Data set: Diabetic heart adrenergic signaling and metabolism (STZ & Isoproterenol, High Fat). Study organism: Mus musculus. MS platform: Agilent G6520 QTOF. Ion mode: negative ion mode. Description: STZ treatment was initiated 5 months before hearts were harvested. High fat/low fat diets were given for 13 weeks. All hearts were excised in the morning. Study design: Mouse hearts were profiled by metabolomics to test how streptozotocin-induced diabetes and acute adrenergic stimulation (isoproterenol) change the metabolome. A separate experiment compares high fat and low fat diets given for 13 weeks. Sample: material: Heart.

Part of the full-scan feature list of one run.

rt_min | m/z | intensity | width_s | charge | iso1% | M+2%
5.44 | 180.994 | 7.0e2 | 20 | - | - | -
5.46 | 249.038 | 1.5e3 | 9 | - | - | -
5.48 | 177.044 | 1.2e3 | 35 | - | - | -
5.51 | 193.055 | 1.2e3 | 64 | - | - | -
5.51 | 291.095 | 7.7e2 | 16 | - | - | -
5.51 | 173.959 | 7.1e2 | 38 | - | - | -
5.54 | 519.112 | 9.8e2 | 77 | - | - | -
5.56 | 327.031 | 9.6e2 | 30 | - | - | -
5.56 | 345.092 | 9.1e2 | 8 | - | - | -
5.59 | 232.999 | 1.6e3 | 16 | - | - | -
5.61 | 195.810 | 9.8e2 | 13 | - | - | -
5.61 | 265.036 | 7.2e2 | 12 | - | - | -
5.63 | 444.138 | 8.8e2 | 12 | - | - | -
5.66 | 465.143 | 1.3e3 | 28 | - | - | -
5.67 | 315.255 | 1.3e3 | 16 | 1 | 21 | -
5.69 | 132.869 | 9.5e2 | 41 | - | - | -
5.71 | 272.885 | 1.4e3 | 96 | - | - | -
5.71 | 257.923 | 8.8e2 | 12 | - | - | -
5.71 | 265.030 | 8.5e2 | 6 | - | - | -
5.71 | 234.923 | 7.1e2 | 12 | - | - | -
5.72 | 329.289 | 9.5e2 | 82 | - | - | -
5.74 | 345.090 | 9.5e2 | 11 | - | - | -
5.76 | 177.043 | 1.4e3 | 54 | - | - | -
5.76 | 257.926 | 9.0e2 | 13 | - | - | -
5.76 | 248.048 | 7.5e2 | 59 | - | - | -
5.76 | 638.204 | 7.3e2 | 11 | - | - | -
5.77 | 233.924 | 7.7e2 | 51 | - | - | -
5.81 | 210.933 | 1.2e3 | 76 | - | - | -
5.81 | 407.162 | 8.0e2 | 23 | - | - | -
5.84 | 202.054 | 7.6e2 | 18 | - | - | -
5.86 | 938.992 | 8.5e2 | 56 | - | - | -
5.87 | 289.122 | 8.2e2 | 5 | - | - | -
5.87 | 330.974 | 7.4e2 | 7 | - | - | -
5.89 | 369.243 | 6.8e2 | 50 | - | - | -
5.92 | 233.042 | 1.1e3 | 18 | - | - | -
5.92 | 339.035 | 6.9e2 | 47 | - | - | -
5.94 | 274.057 | 1.2e3 | 7 | - | - | -
5.96 | 329.098 | 7.8e2 | 42 | - | - | -
5.96 | 332.269 | 7.4e2 | 10 | - | - | -
5.97 | 210.935 | 1.1e3 | 23 | - | - | -
5.97 | 261.054 | 9.0e2 | 9 | - | - | -
5.99 | 174.957 | 7.5e2 | 7 | - | - | -
5.99 | 422.234 | 7.4e2 | 11 | - | - | -
6.01 | 209.069 | 1.0e3 | 27 | - | - | -
6.02 | 227.202 | 8.6e2 | 21 | - | - | -
6.04 | 389.310 | 1.5e3 | 234 | - | - | -
6.04 | 367.245 | 1.5e3 | 111 | - | - | -
6.07 | 261.057 | 7.2e2 | 13 | - | - | -
6.07 | 162.840 | 7.1e2 | 7 | - | - | -
6.09 | 257.926 | 8.5e2 | 31 | - | - | -
6.11 | 367.242 | 1.2e3 | 7 | - | - | -
6.11 | 221.082 | 9.2e2 | 9 | - | - | -
6.11 | 329.099 | 6.9e2 | 4 | - | - | -
6.12 | 691.977 | 1.2e3 | 92 | - | - | -
6.14 | 984.994 | 7.5e2 | 29 | - | - | -
6.16 | 422.228 | 8.4e2 | 46 | - | - | -
6.17 | 465.141 | 1.3e3 | 20 | - | - | -
6.17 | 407.157 | 8.6e2 | 79 | - | - | -
6.21 | 330.920 | 1.1e3 | 12 | - | - | -
6.22 | 327.032 | 1.0e3 | 31 | - | - | -
6.22 | 192.070 | 6.8e2 | 62 | - | - | -
6.24 | 196.908 | 9.0e2 | 10 | - | - | -
6.24 | 1010.004 | 8.3e2 | 185 | - | - | -
6.24 | 290.063 | 7.8e2 | 47 | - | - | -
6.29 | 444.134 | 9.9e2 | 72 | - | - | -
6.29 | 332.268 | 7.7e2 | 11 | - | - | -
6.29 | 230.986 | 7.5e2 | 12 | - | - | -
6.30 | 314.905 | 7.5e2 | 46 | - | - | -
6.32 | 345.091 | 1.0e3 | 13 | - | - | -
6.32 | 263.007 | 8.9e2 | 14 | - | - | -
6.35 | 161.843 | 1.1e3 | 125 | - | - | -
6.35 | 329.092 | 8.2e2 | 14 | - | - | -
6.35 | 202.054 | 8.2e2 | 17 | - | - | -
6.35 | 336.896 | 7.0e2 | 6 | - | - | -
6.37 | 288.912 | 7.2e2 | 36 | - | - | -
6.40 | 195.812 | 1.2e3 | 143 | - | - | -
6.44 | 469.365 | 9.0e2 | 13 | - | - | -
6.44 | 272.104 | 6.9e2 | 24 | - | - | -
6.49 | 332.272 | 9.3e2 | 38 | - | - | -
6.50 | 966.000 | 9.5e2 | 67 | - | - | -
6.57 | 291.101 | 8.3e2 | 37 | - | - | -
6.57 | 407.165 | 8.3e2 | 18 | - | - | -
6.59 | 288.909 | 7.4e2 | 14 | - | - | -
6.59 | 162.840 | 7.2e2 | 89 | - | - | -
6.64 | 345.089 | 1.1e3 | 12 | - | - | -
6.64 | 259.922 | 7.5e2 | 85 | - | - | -
6.64 | 132.870 | 6.9e2 | 10 | - | - | -
6.65 | 290.064 | 8.7e2 | 34 | - | - | -
6.67 | 233.044 | 1.3e3 | 66 | - | - | -
6.67 | 193.056 | 1.2e3 | 44 | - | - | -
6.70 | 465.139 | 1.2e3 | 12 | - | - | -
6.70 | 265.148 | 8.7e2 | 121 | - | - | -
6.70 | 938.985 | 7.2e2 | 18 | - | - | -
6.72 | 257.926 | 8.4e2 | 57 | - | - | -
6.72 | 171.139 | 7.5e2 | 28 | - | - | -
6.74 | 637.209 | 1.3e3 | 115 | - | - | -
6.74 | 938.004 | 6.9e2 | 53 | - | - | -
6.75 | 336.900 | 1.1e3 | 136 | - | - | -
6.77 | 210.932 | 1.4e3 | 71 | - | - | -
6.77 | 636.213 | 1.2e3 | 64 | - | - | -
6.77 | 272.102 | 7.3e2 | 10 | - | - | -
6.79 | 367.245 | 1.3e3 | 49 | - | - | -
6.79 | 312.910 | 1.2e3 | 86 | - | - | -
6.79 | 599.237 | 1.0e3 | 12 | - | - | -
6.80 | 327.033 | 9.1e2 | 8 | - | - | -
6.80 | 202.055 | 7.2e2 | 7 | - | - | -
6.82 | 422.233 | 9.7e2 | 36 | - | - | -
6.84 | 330.923 | 1.1e3 | 49 | - | - | -
6.84 | 329.287 | 9.0e2 | 23 | - | - | -
6.85 | 959.974 | 1.6e3 | 758 | - | - | -
6.85 | 174.957 | 6.9e2 | 13 | - | - | -
6.87 | 465.147 | 1.0e3 | 9 | - | - | -
6.87 | 202.057 | 6.9e2 | 11 | - | - | -
6.90 | 444.139 | 7.9e2 | 9 | - | - | -
6.92 | 261.061 | 8.4e2 | 27 | - | - | -
6.92 | 227.203 | 7.1e2 | 5 | - | - | -
6.92 | 272.106 | 7.0e2 | 10 | - | - | -
6.95 | 329.098 | 7.7e2 | 12 | - | - | -
7.00 | 263.008 | 9.5e2 | 13 | - | - | -
7.00 | 280.986 | 7.5e2 | 22 | - | - | -
7.02 | 192.071 | 9.5e2 | 12 | - | - | -
7.02 | 196.906 | 9.4e2 | 44 | - | - | -
7.05 | 275.106 | 1.3e3 | 12 | - | - | -
7.07 | 235.000 | 8.8e2 | 26 | - | - | -
7.08 | 272.885 | 1.5e3 | 100 | - | - | -
7.08 | 330.979 | 7.2e2 | 14 | - | - | -
7.12 | 465.134 | 1.2e3 | 14 | - | - | -
7.13 | 807.991 | 1.6e3 | 407 | - | - | -
7.13 | 984.996 | 9.3e2 | 106 | - | - | -
7.13 | 711.942 | 8.5e2 | 93 | - | - | -
7.15 | 209.069 | 9.6e2 | 91 | - | - | -
7.15 | 171.139 | 8.1e2 | 46 | - | - | -
7.17 | 270.208 | 1.6e3 | 8 | - | - | -
7.18 | 422.230 | 9.3e2 | 62 | - | - | -
7.18 | 345.091 | 8.8e2 | 10 | - | - | -
7.22 | 272.101 | 7.7e2 | 21 | - | - | -
7.23 | 176.900 | 1.1e3 | 11 | - | - | -
7.23 | 345.097 | 9.0e2 | 6 | - | - | -
7.25 | 210.933 | 1.3e3 | 44 | - | - | -
7.25 | 152.941 | 6.8e2 | 49 | - | - | -
7.27 | 120.039 | 8.8e2 | 8 | - | - | -
7.27 | 192.070 | 7.0e2 | 21 | - | - | -
7.28 | 332.271 | 1.1e3 | 84 | - | - | -
7.28 | 174.957 | 7.9e2 | 31 | - | - | -
7.28 | 261.057 | 7.5e2 | 7 | - | - | -
7.28 | 233.925 | 7.4e2 | 74 | - | - | -
7.30 | 212.082 | 7.5e2 | 57 | - | - | -
7.32 | 177.043 | 1.5e3 | 61 | - | - | -
7.32 | 233.046 | 1.4e3 | 16 | - | - | -
7.32 | 176.985 | 9.0e2 | 13 | - | - | -
7.33 | 345.090 | 1.2e3 | 16 | - | - | -
7.33 | 444.139 | 8.9e2 | 30 | - | - | -
7.37 | 257.925 | 8.6e2 | 41 | - | - | -
7.38 | 327.030 | 1.1e3 | 73 | - | - | -
7.38 | 263.007 | 8.3e2 | 11 | - | - | -
7.40 | 136.936 | 1.5e3 | 261 | - | - | -
7.40 | 202.055 | 8.0e2 | 59 | - | - | -
7.40 | 225.110 | 7.8e2 | 7 | - | - | -
7.43 | 195.907 | 1.3e3 | 96 | - | - | -
7.47 | 288.913 | 7.8e2 | 10 | - | - | -
7.48 | 199.806 | 7.7e2 | 24 | - | - | -
7.48 | 318.148 | 7.2e2 | 62 | - | - | -
7.50 | 174.061 | 9.7e2 | 66 | - | - | -
7.50 | 272.104 | 7.6e2 | 12 | - | - | -
7.52 | 367.244 | 1.2e3 | 63 | - | - | -
7.52 | 329.093 | 7.1e2 | 13 | - | - | -
7.52 | 290.063 | 7.0e2 | 14 | - | - | -
7.53 | 465.143 | 1.1e3 | 12 | - | - | -
7.55 | 966.000 | 9.4e2 | 66 | - | - | -
7.55 | 711.940 | 8.0e2 | 87 | - | - | -
7.57 | 234.922 | 7.7e2 | 26 | - | - | -
7.58 | 275.107 | 1.5e3 | 129 | - | - | -
7.58 | 270.174 | 9.4e2 | 8 | - | - | -
7.58 | 202.058 | 7.5e2 | 9 | - | - | -
7.58 | 256.232 | 7.2e2 | 9 | - | - | -
7.58 | 256.193 | 7.0e2 | 4 | - | - | -
7.61 | 465.137 | 1.2e3 | 6 | - | - | -
7.61 | 691.978 | 1.1e3 | 95 | - | - | -
7.61 | 407.159 | 9.7e2 | 90 | - | - | -
7.63 | 345.096 | 1.1e3 | 13 | - | - | -
7.63 | 330.921 | 9.9e2 | 35 | - | - | -
7.63 | 330.976 | 8.3e2 | 10 | - | - | -
7.66 | 261.057 | 7.8e2 | 31 | - | - | -
7.68 | 329.096 | 8.4e2 | 22 | - | - | -
7.68 | 199.096 | 7.7e2 | 7 | - | - | -
7.68 | 227.202 | 7.4e2 | 19 | - | - | -
7.70 | 135.896 | 1.1e3 | 77 | - | - | -
7.70 | 290.062 | 7.1e2 | 12 | - | - | -
7.70 | 380.978 | 7.0e2 | 54 | - | - | -
7.71 | 288.910 | 9.3e2 | 63 | - | - | -
7.71 | 339.034 | 7.0e2 | 6 | - | - | -
7.76 | 599.236 | 1.1e3 | 97 | - | - | -
7.76 | 120.035 | 7.1e2 | 9 | - | - | -
7.78 | 193.057 | 9.9e2 | 16 | - | - | -
7.78 | 199.806 | 9.3e2 | 24 | - | - | -
7.80 | 192.070 | 7.8e2 | 13 | - | - | -
7.81 | 176.897 | 1.5e3 | 27 | - | - | -
7.81 | 316.882 | 9.1e2 | 39 | - | - | -
7.81 | 288.912 | 7.9e2 | 17 | - | - | -
7.81 | 171.104 | 6.9e2 | 15 | - | - | -
7.83 | 327.028 | 1.0e3 | 11 | - | - | -
7.86 | 195.905 | 1.3e3 | 7 | - | - | -
7.86 | 345.091 | 1.2e3 | 16 | - | - | -
7.86 | 465.137 | 1.2e3 | 13 | - | - | -
7.86 | 291.103 | 7.7e2 | 14 | - | - | -
7.86 | 272.103 | 6.9e2 | 34 | - | - | -
7.88 | 173.959 | 8.2e2 | 96 | - | - | -
7.90 | 176.901 | 1.2e3 | 21 | - | - | -
7.90 | 196.908 | 8.0e2 | 10 | - | - | -
7.91 | 318.149 | 7.9e2 | 9 | - | - | -
7.91 | 202.056 | 7.4e2 | 17 | - | - | -
7.93 | 406.160 | 1.6e3 | 138 | - | - | -
7.93 | 111.001 | 8.7e2 | 49 | - | - | -
7.95 | 210.936 | 1.1e3 | 13 | - | - | -
7.98 | 300.138 | 1.1e3 | 9 | - | - | -
7.98 | 265.032 | 7.2e2 | 14 | - | - | -
7.98 | 225.151 | 6.9e2 | 10 | - | - | -
8.00 | 264.160 | 1.2e3 | 9 | - | - | -
8.00 | 280.151 | 7.2e2 | 12 | - | - | -
8.01 | 160.842 | 8.1e2 | 51 | - | - | -
8.03 | 157.123 | 9.1e2 | 35 | - | - | -
8.03 | 265.151 | 7.4e2 | 16 | - | - | -
8.05 | 193.056 | 1.1e3 | 34 | - | - | -
8.05 | 519.110 | 7.9e2 | 18 | - | - | -
8.06 | 430.977 | 7.0e2 | 68 | - | - | -
8.08 | 161.843 | 1.3e3 | 106 | - | - | -
8.08 | 422.230 | 7.8e2 | 39 | - | - | -
8.13 | 177.043 | 1.6e3 | 69 | - | - | -
8.13 | 248.975 | 1.4e3 | 69 | - | - | -
8.13 | 272.887 | 9.8e2 | 7 | - | - | -
8.13 | 938.992 | 8.8e2 | 121 | - | - | -
8.13 | 332.270 | 8.2e2 | 47 | - | - | -
8.16 | 345.093 | 1.2e3 | 14 | - | - | -
8.18 | 327.029 | 1.0e3 | 20 | - | - | -
8.18 | 234.999 | 8.8e2 | 27 | - | - | -
8.18 | 248.046 | 6.9e2 | 31 | - | - | -
8.18 | 347.090 | 6.8e2 | 16 | - | - | -
8.23 | 195.908 | 1.0e3 | 63 | - | - | -
8.23 | 265.029 | 9.1e2 | 54 | - | - | -
8.23 | 196.905 | 9.0e2 | 48 | - | - | -
8.24 | 132.870 | 9.3e2 | 102 | - | - | -
8.28 | 235.002 | 7.6e2 | 6 | - | - | -
8.28 | 134.970 | 7.4e2 | 12 | - | - | -
8.29 | 210.933 | 1.3e3 | 40 | - | - | -
8.29 | 176.898 | 1.1e3 | 7 | - | - | -
8.29 | 212.082 | 7.1e2 | 18 | - | - | -
8.31 | 233.925 | 8.3e2 | 15 | - | - | -
8.31 | 202.053 | 7.5e2 | 10 | - | - | -
8.33 | 286.910 | 1.3e3 | 11 | - | - | -
8.33 | 209.070 | 7.9e2 | 61 | - | - | -
8.33 | 339.034 | 7.1e2 | 22 | - | - | -
8.38 | 984.989 | 7.7e2 | 9 | - | - | -
8.39 | 1005.023 | 7.2e2 | 9 | - | - | -
8.39 | 256.236 | 7.1e2 | 74 | - | - | -
8.41 | 248.973 | 1.3e3 | 9 | - | - | -
8.44 | 263.009 | 7.1e2 | 11 | - | - | -
8.46 | 329.288 | 9.3e2 | 84 | - | - | -
8.46 | 132.872 | 7.5e2 | 8 | - | - | -
8.48 | 407.162 | 8.6e2 | 12 | - | - | -
8.49 | 176.897 | 1.3e3 | 7 | - | - | -
8.49 | 180.929 | 7.6e2 | 32 | - | - | -
8.51 | 465.140 | 1.0e3 | 8 | - | - | -
8.51 | 174.957 | 7.7e2 | 13 | - | - | -
8.53 | 235.002 | 8.9e2 | 7 | - | - | -
8.53 | 257.925 | 7.2e2 | 50 | - | - | -
8.56 | 367.247 | 1.1e3 | 12 | - | - | -
8.56 | 327.034 | 1.0e3 | 9 | - | - | -
8.58 | 162.840 | 7.4e2 | 50 | - | - | -
8.58 | 326.036 | 7.3e2 | 24 | - | - | -
8.58 | 272.995 | 7.2e2 | 8 | - | - | -
8.58 | 257.046 | 6.9e2 | 20 | - | - | -
8.59 | 193.056 | 1.2e3 | 25 | - | - | -
8.61 | 289.065 | 1.6e3 | 12 | - | - | -
8.61 | 234.998 | 8.7e2 | 17 | - | - | -
8.63 | 444.136 | 1.1e3 | 28 | - | - | -
8.64 | 157.122 | 7.9e2 | 6 | - | - | -
8.66 | 248.974 | 1.3e3 | 26 | - | - | -
8.66 | 465.132 | 1.1e3 | 8 | - | - | -
8.66 | 176.898 | 8.6e2 | 13 | - | - | -
8.68 | 288.908 | 8.1e2 | 24 | - | - | -
8.69 | 599.230 | 1.0e3 | 15 | - | - | -
8.69 | 159.846 | 9.6e2 | 29 | - | - | -
8.69 | 276.052 | 9.0e2 | 25 | - | - | -
8.69 | 230.918 | 8.7e2 | 53 | - | - | -
8.71 | 152.940 | 9.8e2 | 28 | - | - | -
8.74 | 256.854 | 1.1e3 | 25 | - | - | -
8.76 | 519.115 | 9.3e2 | 44 | 1 | 40 | 64
8.78 | 573.496 | 1.1e3 | 65 | - | - | -
8.83 | 444.136 | 9.8e2 | 19 | - | - | -
8.84 | 691.978 | 1.0e3 | 145 | - | - | -
8.86 | 329.095 | 7.4e2 | 14 | - | - | -
8.87 | 519.108 | 8.4e2 | 7 | - | - | -
8.96 | 290.062 | 7.0e2 | 17 | - | - | -
8.97 | 235.002 | 1.0e3 | 54 | - | - | -
8.97 | 240.882 | 9.0e2 | 31 | - | - | -
8.97 | 157.124 | 6.9e2 | 18 | - | - | -
8.99 | 367.244 | 9.5e2 | 54 | - | - | -
8.99 | 465.134 | 9.4e2 | 17 | - | - | -
8.99 | 248.047 | 7.0e2 | 43 | - | - | -
9.01 | 636.213 | 1.3e3 | 76 | - | - | -
9.01 | 326.036 | 6.9e2 | 11 | - | - | -
9.02 | 636.212 | 1.4e3 | 51 | - | - | -
9.06 | 238.887 | 1.3e3 | 22 | - | - | -
9.06 | 638.212 | 8.5e2 | 61 | - | - | -
9.06 | 174.063 | 8.3e2 | 12 | - | - | -
9.06 | 248.045 | 8.1e2 | 21 | - | - | -
9.07 | 991.952 | 9.7e2 | 431 | - | - | -
9.09 | 173.959 | 9.3e2 | 52 | - | - | -
9.11 | 304.857 | 9.8e2 | 25 | - | - | -
9.11 | 290.066 | 7.6e2 | 20 | - | - | -
9.12 | 177.044 | 9.7e2 | 14 | - | - | -
9.12 | 120.037 | 6.8e2 | 14 | - | - | -
9.12 | 347.088 | 6.8e2 | 9 | - | - | -
9.12 | 263.009 | 6.8e2 | 8 | - | - | -
9.14 | 164.980 | 9.7e2 | 68 | - | - | -
9.14 | 265.030 | 7.9e2 | 13 | - | - | -
9.14 | 182.924 | 7.6e2 | 28 | - | - | -
9.16 | 392.293 | 1.1e3 | 40 | - | - | -
9.16 | 150.888 | 7.1e2 | 44 | - | - | -
9.17 | 230.920 | 9.2e2 | 32 | - | - | -
9.17 | 240.886 | 8.8e2 | 9 | - | - | -
9.19 | 711.943 | 6.9e2 | 55 | - | - | -
9.21 | 444.135 | 1.0e3 | 30 | - | - | -
9.21 | 306.854 | 8.1e2 | 8 | - | - | -
9.26 | 193.056 | 8.0e2 | 10 | - | - | -
9.27 | 177.043 | 9.2e2 | 10 | - | - | -
9.27 | 519.114 | 9.0e2 | 22 | - | - | -
9.27 | 162.962 | 8.4e2 | 18 | - | - | -
9.27 | 138.943 | 7.6e2 | 90 | - | - | -
9.29 | 285.100 | 1.6e3 | 78 | - | - | -
9.29 | 227.202 | 7.1e2 | 20 | - | - | -
9.32 | 248.973 | 1.4e3 | 123 | - | - | -
9.32 | 938.994 | 9.0e2 | 121 | - | - | -
9.32 | 288.900 | 7.3e2 | 11 | - | - | -
9.32 | 196.905 | 7.3e2 | 9 | - | - | -
9.34 | 193.059 | 9.9e2 | 16 | - | - | -
9.36 | 228.932 | 1.2e3 | 27 | - | - | -
9.36 | 157.124 | 8.3e2 | 18 | - | - | -
9.37 | 327.031 | 1.2e3 | 30 | - | - | -
9.37 | 272.995 | 8.1e2 | 16 | - | - | -
9.39 | 177.041 | 1.3e3 | 28 | - | - | -
9.39 | 276.051 | 9.4e2 | 39 | - | - | -
9.42 | 182.924 | 8.3e2 | 32 | - | - | -
9.46 | 228.934 | 1.6e3 | 18 | - | - | -
9.47 | 304.859 | 1.2e3 | 52 | - | - | -
9.47 | 275.104 | 1.2e3 | 10 | - | - | -
9.47 | 134.971 | 9.0e2 | 25 | - | - | -
9.47 | 135.896 | 8.6e2 | 40 | - | - | -
9.49 | 286.902 | 1.6e3 | 20 | - | - | -
9.49 | 258.918 | 9.9e2 | 10 | - | - | -
9.51 | 248.896 | 9.4e2 | 43 | - | - | -
9.51 | 265.031 | 6.8e2 | 13 | - | - | -
9.52 | 174.060 | 1.2e3 | 147 | - | - | -
9.52 | 1005.011 | 7.1e2 | 187 | - | - | -
9.55 | 294.903 | 1.0e3 | 15 | - | - | -
9.55 | 389.309 | 8.1e2 | 32 | - | - | -
9.55 | 162.962 | 7.7e2 | 25 | - | - | -
9.55 | 230.918 | 7.6e2 | 29 | - | - | -
9.55 | 329.095 | 7.2e2 | 9 | - | - | -
9.59 | 200.891 | 1.5e3 | 90 | - | - | -
9.59 | 181.003 | 7.3e2 | 17 | - | - | -
9.60 | 288.069 | 7.9e2 | 45 | - | - | -
9.62 | 240.881 | 1.1e3 | 12 | - | - | -
9.65 | 275.107 | 1.1e3 | 39 | - | - | -
9.65 | 156.954 | 9.2e2 | 46 | - | - | -
9.65 | 306.855 | 8.1e2 | 47 | - | - | -
9.65 | 288.902 | 7.7e2 | 16 | - | - | -
9.65 | 352.863 | 7.1e2 | 42 | - | - | -
9.67 | 193.056 | 9.2e2 | 14 | - | - | -
9.67 | 257.047 | 7.4e2 | 30 | - | - | -
9.67 | 255.027 | 6.9e2 | 27 | - | - | -
9.69 | 134.974 | 1.1e3 | 26 | - | - | -
9.69 | 198.960 | 1.0e3 | 23 | - | - | -
9.69 | 298.841 | 6.9e2 | 11 | - | - | -
9.70 | 256.853 | 1.6e3 | 41 | - | - | -
9.70 | 98.953 | 9.5e2 | 39 | - | - | -
9.72 | 152.940 | 1.1e3 | 47 | - | - | -
9.74 | 248.046 | 8.0e2 | 14 | - | - | -
9.75 | 228.932 | 1.1e3 | 13 | - | - | -
9.75 | 294.907 | 7.3e2 | 14 | - | - | -
9.75 | 192.071 | 7.2e2 | 24 | - | - | -
9.77 | 195.907 | 9.0e2 | 40 | - | - | -
9.80 | 258.849 | 1.5e3 | 100 | - | - | -
9.82 | 198.959 | 7.7e2 | 8 | - | - | -
9.84 | 198.964 | 9.0e2 | 13 | - | - | -
9.89 | 326.033 | 9.1e2 | 25 | - | - | -
9.92 | 1122.020 | 8.1e2 | 76 | - | - | -
9.94 | 272.884 | 8.2e2 | 18 | - | - | -
9.94 | 261.056 | 8.0e2 | 20 | - | - | -
9.95 | 162.840 | 1.4e3 | 25 | - | - | -
9.95 | 289.066 | 1.3e3 | 9 | - | - | -
9.95 | 176.897 | 9.9e2 | 14 | - | - | -
9.95 | 421.225 | 8.8e2 | 15 | - | - | -
9.95 | 415.177 | 7.2e2 | 13 | - | - | -
9.95 | 599.235 | 6.8e2 | 58 | - | - | -
9.97 | 152.884 | 1.4e3 | 14 | - | - | -
9.99 | 268.801 | 1.1e3 | 9 | - | - | -
9.99 | 233.925 | 1.1e3 | 18 | - | - | -
9.99 | 312.907 | 8.6e2 | 12 | - | - | -
9.99 | 270.800 | 8.1e2 | 14 | - | - | -
